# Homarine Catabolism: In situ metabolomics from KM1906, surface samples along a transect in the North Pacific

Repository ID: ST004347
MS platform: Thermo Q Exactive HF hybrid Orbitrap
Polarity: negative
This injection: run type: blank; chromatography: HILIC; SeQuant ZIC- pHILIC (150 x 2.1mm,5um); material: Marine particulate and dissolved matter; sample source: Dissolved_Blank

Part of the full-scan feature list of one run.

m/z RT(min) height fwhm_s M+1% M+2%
146.024 20.83 4.5e4 9 - -
98.035 20.84 6.5e4 29 - -
146.097 20.86 6.9e4 34 - -
224.915 20.86 6.5e4 8 - -
96.976 20.88 3.1e5 57 - -
420.855 20.88 6.7e4 13 - -
61.970 20.88 5.7e4 13 - -
116.079 20.88 5.5e4 23 - -
88.003 20.89 7.9e4 100 - -
61.036 20.89 7.2e4 6 - -
244.906 20.89 6.5e4 26 - -
256.914 20.89 4.9e4 7 - -
107.043 20.91 2.3e5 7 - -
162.066 20.91 2.2e5 7 - -
406.902 20.91 9.9e4 27 - -
174.067 20.91 6.6e4 12 - -
140.977 20.91 6.4e4 39 - -
124.057 20.91 5.0e4 7 - -
165.041 20.92 6.0e4 10 - -
235.121 20.94 6.5e4 7 - -
322.886 20.94 6.1e4 9 - -
246.930 20.94 5.6e4 13 - -
99.044 20.94 5.5e4 11 - -
63.961 20.94 5.4e4 23 - -
260.874 20.95 5.9e4 11 - -
112.998 20.95 5.3e4 9 - -
74.992 20.98 6.6e4 43 - -
87.019 20.98 6.4e4 5 - -
137.046 20.98 5.5e4 8 - -
358.881 21.00 9.8e4 32 - -
129.030 21.00 7.8e4 25 - -
61.115 21.01 2.4e5 5 - -
143.071 21.01 5.9e4 13 - -
161.082 21.01 5.5e4 7 - -
89.023 21.03 1.0e5 50 - -
89.013 21.03 7.1e4 14 - -
61.027 21.03 6.3e4 9 - -
61.036 21.03 6.2e4 7 - -
227.068 21.05 7.6e4 9 - -
234.921 21.05 6.9e4 25 - -
199.170 21.06 8.8e4 59 - -
72.008 21.08 7.1e4 28 - -
123.019 21.08 6.0e4 7 - -
158.943 21.08 4.9e4 10 - -
142.040 21.08 4.6e4 10 - -
191.057 21.09 7.4e4 13 - -
256.236 21.09 5.8e4 7 - -
195.906 21.09 5.5e4 22 - -
115.003 21.09 5.5e4 8 - -
165.040 21.09 5.5e4 6 - -
61.037 21.09 5.1e4 10 - -
140.965 21.11 5.1e4 22 - -
77.968 21.11 4.9e4 11 - -
151.062 21.12 6.1e4 7 - -
63.961 21.14 6.4e4 7 - -
99.044 21.14 5.7e4 13 - -
146.024 21.14 5.3e4 12 - -
120.019 21.17 9.6e4 48 - -
150.030 21.17 9.5e4 19 - -
119.060 21.17 5.2e4 21 - -
206.950 21.17 4.7e4 6 - -
392.864 21.17 4.0e4 7 - -
110.035 21.19 2.8e5 7 - -
98.024 21.19 2.4e5 4 - -
65.997 21.19 1.9e5 11 - -
69.008 21.19 1.1e5 16 - -
216.089 21.19 9.0e4 41 - -
135.055 21.19 8.2e4 28 - -
112.039 21.19 5.5e4 13 - -
156.908 21.20 8.7e4 15 - -
228.089 21.20 6.8e4 15 - -
135.067 21.20 4.9e4 9 - -
61.115 21.22 2.4e5 11 - -
244.906 21.22 7.3e4 21 - -
169.123 21.23 5.5e4 11 - -
227.065 21.25 9.4e4 19 - -
110.024 21.25 6.7e4 17 - -
215.082 21.25 6.1e4 11 - -
100.003 21.26 5.3e4 7 - -
212.235 21.28 2.5e5 9 - -
61.969 21.28 8.0e4 5 - -
103.039 21.29 4.7e4 7 - -
107.037 21.33 5.7e4 10 - -
117.018 21.33 5.0e4 20 - -
191.057 21.34 8.6e4 14 - -
193.073 21.34 7.4e4 22 - -
205.073 21.34 7.4e4 13 - -
246.930 21.34 6.9e4 19 - -
185.083 21.34 6.3e4 8 - -
135.019 21.34 6.0e4 7 - -
151.050 21.34 5.8e4 14 - -
154.061 21.34 4.8e4 9 - -
183.102 21.36 5.2e4 27 - -
94.029 21.37 1.1e5 15 - -
134.071 21.37 1.0e5 23 - -
100.039 21.37 7.9e4 32 - -
133.059 21.37 7.3e4 19 - -
72.992 21.37 6.6e4 21 - -
216.921 21.37 6.3e4 7 - -
132.019 21.37 6.1e4 8 - -
112.039 21.37 5.6e4 5 - -
204.089 21.37 4.9e4 8 - -
63.961 21.37 4.8e4 7 - -
124.058 21.37 4.7e4 5 - -
121.051 21.39 3.0e5 8 - -
131.035 21.39 2.6e5 8 - -
157.051 21.39 2.1e5 9 - -
202.073 21.39 1.3e5 14 - -
139.050 21.39 8.8e4 31 - -
108.056 21.39 6.6e4 20 - -
165.077 21.39 6.5e4 8 - -
188.057 21.39 5.8e4 11 - -
172.007 21.39 5.7e4 6 - -
184.062 21.39 5.6e4 18 - -
172.051 21.39 5.2e4 6 - -
220.936 21.39 5.1e4 9 - -
191.093 21.39 4.3e4 6 - -
201.078 21.40 7.4e4 6 - -
61.009 21.40 7.0e4 17 - -
183.067 21.40 5.6e4 7 - -
195.905 21.42 7.4e4 14 - -
314.887 21.43 6.0e4 8 - -
414.846 21.43 5.7e4 17 - -
310.878 21.43 5.0e4 9 - -
122.966 21.45 3.0e5 214 - -
102.055 21.46 7.2e4 29 - -
93.000 21.46 4.9e4 9 - -
67.029 21.48 1.0e5 17 - -
122.035 21.50 2.6e5 12 - -
206.950 21.50 5.2e4 6 - -
322.886 21.51 5.6e4 14 - -
61.115 21.53 2.6e5 7 - -
211.278 21.53 1.7e5 36 - -
234.921 21.53 5.7e4 7 - -
117.091 21.54 9.4e4 17 - -
74.993 21.56 6.3e4 5 - -
140.965 21.57 5.6e4 6 - -
212.017 21.62 1.7e5 55 - -
93.019 21.62 1.1e5 12 - -
206.950 21.62 7.8e4 8 - -
63.961 21.62 6.9e4 16 - -
91.980 21.62 4.8e4 5 - -
157.011 21.64 1.2e5 20 - -
157.086 21.64 6.6e4 23 - -
250.947 21.64 5.6e4 8 - -
178.933 21.65 8.4e4 11 - -
61.036 21.65 7.8e4 12 - -
146.097 21.65 7.6e4 27 - -
158.943 21.65 5.6e4 23 - -
124.035 21.65 4.2e4 6 - -
212.241 21.67 1.2e5 10 - -
227.066 21.67 1.1e5 48 - -
129.055 21.67 1.1e5 34 - -
102.055 21.67 8.8e4 4 - -
87.019 21.67 8.2e4 31 - -
212.132 21.68 1.5e5 28 - -
72.008 21.68 5.6e4 25 - -
143.070 21.70 8.8e4 48 - -
244.906 21.70 8.1e4 24 - -
116.079 21.70 7.8e4 14 - -
283.630 21.70 7.6e4 29 - -
61.115 21.71 1.1e5 5 - -
313.931 21.71 7.3e4 16 - -
135.035 21.71 7.1e4 19 - -
129.091 21.74 2.7e5 58 - -
152.034 21.74 8.6e4 21 - -
99.044 21.74 6.4e4 10 - -
174.961 21.76 7.8e4 35 - -
184.062 21.76 6.6e4 15 - -
127.039 21.77 4.6e4 7 - -
212.235 21.79 2.7e5 19 - -
96.056 21.79 9.6e4 50 - -
212.875 21.80 1.3e5 26 - -
144.110 21.80 6.4e4 7 - -
124.058 21.80 5.3e4 6 - -
117.928 21.82 7.0e4 10 - -
157.011 21.83 1.1e5 14 - -
98.024 21.85 2.8e5 23 - -
65.997 21.85 2.7e5 20 - -
97.040 21.85 2.4e5 21 - -
98.035 21.85 1.5e5 8 - -
191.093 21.85 8.5e4 7 - -
328.925 21.87 7.9e4 66 - -
61.036 21.87 6.9e4 4 - -
129.091 21.88 2.2e5 9 - -
204.913 21.90 1.0e5 135 - -
128.034 21.90 6.1e4 9 - -
108.019 21.91 3.1e5 13 - -
66.009 21.91 3.1e5 17 - -
111.019 21.91 2.6e5 8 - -
137.035 21.91 2.5e5 12 - -
99.019 21.91 2.2e5 14 - -
69.008 21.91 1.8e5 6 - -
113.035 21.91 1.6e5 22 - -
67.029 21.91 1.3e5 25 - -
154.061 21.91 1.0e5 18 - -
199.170 21.91 8.8e4 20 - -
72.008 21.91 8.6e4 12 - -
102.055 21.91 6.7e4 12 - -
172.007 21.91 6.3e4 10 - -
